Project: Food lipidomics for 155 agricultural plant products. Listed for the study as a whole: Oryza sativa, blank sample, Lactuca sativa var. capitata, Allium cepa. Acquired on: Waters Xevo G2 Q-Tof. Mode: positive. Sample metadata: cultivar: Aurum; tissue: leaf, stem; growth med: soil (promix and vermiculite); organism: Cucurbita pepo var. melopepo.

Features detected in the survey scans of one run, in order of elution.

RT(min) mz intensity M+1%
6.61 823.677 3.9e2 -
6.61 826.601 3.9e2 -
6.61 779.511 3.6e2 -
6.61 1436.943 2.8e2 -
6.62 671.470 8.4e2 -
6.62 429.315 7.9e2 -
6.62 586.579 5.0e2 -
6.62 780.044 4.1e2 -
6.63 868.695 1.3e3 -
6.63 825.679 6.4e2 -
6.63 715.512 2.9e2 -
6.64 697.679 1.4e3 -
6.64 780.557 8.0e2 -
6.64 392.288 7.7e2 -
6.64 593.469 5.7e2 -
6.64 1445.965 4.9e2 95
6.64 900.667 2.8e2 -
6.64 788.611 2.8e2 -
6.65 738.703 1.4e3 47
6.65 708.687 1.1e3 -
6.65 898.640 5.6e2 73
6.65 785.569 3.4e2 -
6.65 167.032 3.3e2 -
6.65 1443.918 3.2e2 -
6.65 880.629 3.0e2 -
6.65 843.715 2.9e2 -
6.66 708.675 8.0e2 -
6.66 711.481 4.8e2 -
6.66 786.602 3.7e2 -
6.66 924.733 3.6e2 -
6.66 1459.926 2.9e2 -
6.66 391.284 1.6e3 -
6.66 552.532 1.5e3 -
6.66 865.693 1.4e3 -
6.66 519.546 8.1e2 -
6.66 896.705 6.2e2 -
6.66 554.434 5.6e2 48
6.66 895.532 5.3e2 -
6.66 207.159 4.8e2 -
6.66 691.504 4.5e2 -
6.66 784.597 4.3e2 -
6.66 520.541 3.5e2 -
6.66 832.717 3.3e2 -
6.66 709.690 6.3e2 -
6.66 907.523 5.3e2 -
6.66 874.726 4.3e2 -
6.66 1437.978 3.8e2 -
6.66 910.750 3.6e2 54
6.66 716.508 3.3e2 -
6.66 924.751 3.1e2 70
6.66 672.470 3.0e2 -
6.67 413.797 6.2e2 -
6.67 930.618 5.9e2 -
6.67 776.678 5.8e2 54
6.67 671.454 4.7e2 -
6.67 1442.940 3.9e2 -
6.67 597.481 3.9e2 -
6.67 1419.910 3.8e2 -
6.67 573.497 3.6e2 -
6.67 750.595 3.2e2 -
6.67 595.491 3.1e2 -
6.67 749.629 6.7e2 -
6.67 929.614 5.6e2 -
6.67 899.649 5.5e2 -
6.67 167.036 5.2e2 -
6.67 846.676 5.1e2 -
6.67 883.690 4.7e2 -
6.67 689.515 4.4e2 -
6.67 895.560 4.2e2 -
6.67 1458.966 3.7e2 73
6.67 847.724 3.5e2 -
6.67 1026.834 2.8e2 -
6.68 781.560 9.2e2 -
6.68 693.442 6.2e2 -
6.68 716.522 4.1e2 -
6.68 751.615 3.8e2 -
6.68 925.720 3.8e2 -
6.68 713.494 3.8e2 -
6.68 828.634 3.4e2 -
6.68 673.470 3.0e2 -
6.68 190.957 9.2e2 -
6.68 1060.844 4.6e2 -
6.68 885.742 4.4e2 -
6.68 711.471 4.0e2 -
6.68 129.104 3.6e2 -
6.69 699.623 4.6e2 -
6.69 1102.855 3.4e2 -
6.69 505.493 1.4e3 -
6.69 537.524 5.2e2 -
6.69 887.763 4.1e2 70
6.69 566.561 2.8e2 -
6.69 199.175 2.8e2 -
6.70 893.556 1.6e3 -
6.70 750.613 6.1e2 -
6.70 1460.929 4.4e2 -
6.70 1444.952 3.3e2 -
6.70 914.772 3.0e2 -
6.70 1058.835 1.2e3 -
6.70 880.615 8.2e2 -
6.70 714.491 6.3e2 -
6.70 535.413 5.3e2 -
6.70 884.687 4.8e2 -
6.70 118.086 3.8e2 -
6.70 537.437 6.7e2 -
6.70 506.506 5.9e2 -
6.70 886.755 5.3e2 -
6.70 874.580 5.1e2 -
6.70 852.583 4.6e2 -
6.70 537.567 4.0e2 -
6.70 856.674 3.4e2 -
6.70 575.503 2.8e2 -
6.71 894.534 1.2e3 -
6.71 710.473 1.0e3 -
6.71 784.574 6.4e2 -
6.71 554.447 5.6e2 -
6.71 580.467 4.8e2 -
6.71 1445.950 4.6e2 102
6.71 885.558 3.4e2 -
6.71 778.531 1.3e3 -
6.71 1059.821 8.8e2 60
6.71 149.024 7.4e2 -
6.71 722.637 5.1e2 -
6.71 896.550 4.8e2 -
6.71 846.710 4.2e2 -
6.72 600.589 5.2e2 -
6.72 594.472 4.0e2 -
6.72 1461.992 3.9e2 -
6.72 693.455 3.9e2 -
6.72 553.444 1.4e3 -
6.72 690.506 1.1e3 -
6.73 883.687 1.1e3 -
6.73 887.754 3.3e2 -
6.73 637.573 9.3e2 -
6.73 1059.837 9.2e2 -
6.73 870.623 8.5e2 -
6.73 757.556 8.4e2 -
6.73 1060.810 4.7e2 -
6.73 597.494 4.2e2 -
6.73 885.722 4.0e2 -
6.73 338.338 4.0e2 -
6.73 782.556 3.6e2 -
6.73 392.296 3.4e2 -
6.73 887.580 3.1e2 -
6.74 149.931 1.2e3 -
6.74 758.554 8.4e2 -
6.74 1461.943 6.6e2 -
6.74 596.591 6.1e2 -
6.74 575.496 4.8e2 -
6.74 780.567 4.6e2 -
6.74 1436.983 3.4e2 -
6.74 170.129 1.1e3 -
6.74 712.489 8.6e2 43
6.74 870.697 5.9e2 75
6.74 596.601 3.2e2 -
6.75 886.764 5.8e2 -
6.75 537.520 5.0e2 -
6.75 708.655 4.6e2 -
6.75 722.656 4.5e2 -
6.76 886.739 8.5e2 -
6.76 689.485 8.1e2 -
6.76 714.498 6.6e2 51
6.76 565.554 5.5e2 45
6.76 711.472 4.5e2 -
6.76 296.263 4.3e2 -
6.76 341.320 4.2e2 -
6.76 828.638 3.9e2 -
6.77 884.726 1.0e3 -
6.77 695.458 5.4e2 -
6.77 863.690 5.2e2 -
6.77 580.445 4.6e2 -
6.77 730.675 3.7e2 -
6.77 675.590 3.3e2 -
6.78 573.490 4.3e2 -
6.78 177.164 3.7e2 -
6.78 895.543 7.5e2 -
6.78 779.546 6.1e2 -
6.78 758.715 6.0e2 -
6.78 595.473 5.2e2 -
6.78 217.195 5.1e2 -
6.78 191.177 4.8e2 -
6.78 338.343 4.7e2 -
6.78 780.532 4.6e2 -
6.79 535.430 1.3e3 -
6.79 855.521 5.6e2 -
6.79 118.083 5.2e2 -
6.79 857.523 5.2e2 -
6.79 731.691 5.2e2 -
6.79 766.633 4.6e2 -
6.79 895.526 2.9e2 -
6.80 392.280 7.5e2 -
6.80 1013.771 7.2e2 91
6.80 1015.788 4.5e2 -
6.80 911.739 3.5e2 -
6.80 807.660 3.4e2 -
6.80 327.307 3.2e2 -
6.80 1446.941 3.0e2 -
6.81 535.419 1.3e3 -
6.81 596.488 5.8e2 -
6.81 203.180 4.3e2 -
6.81 751.638 4.2e2 -
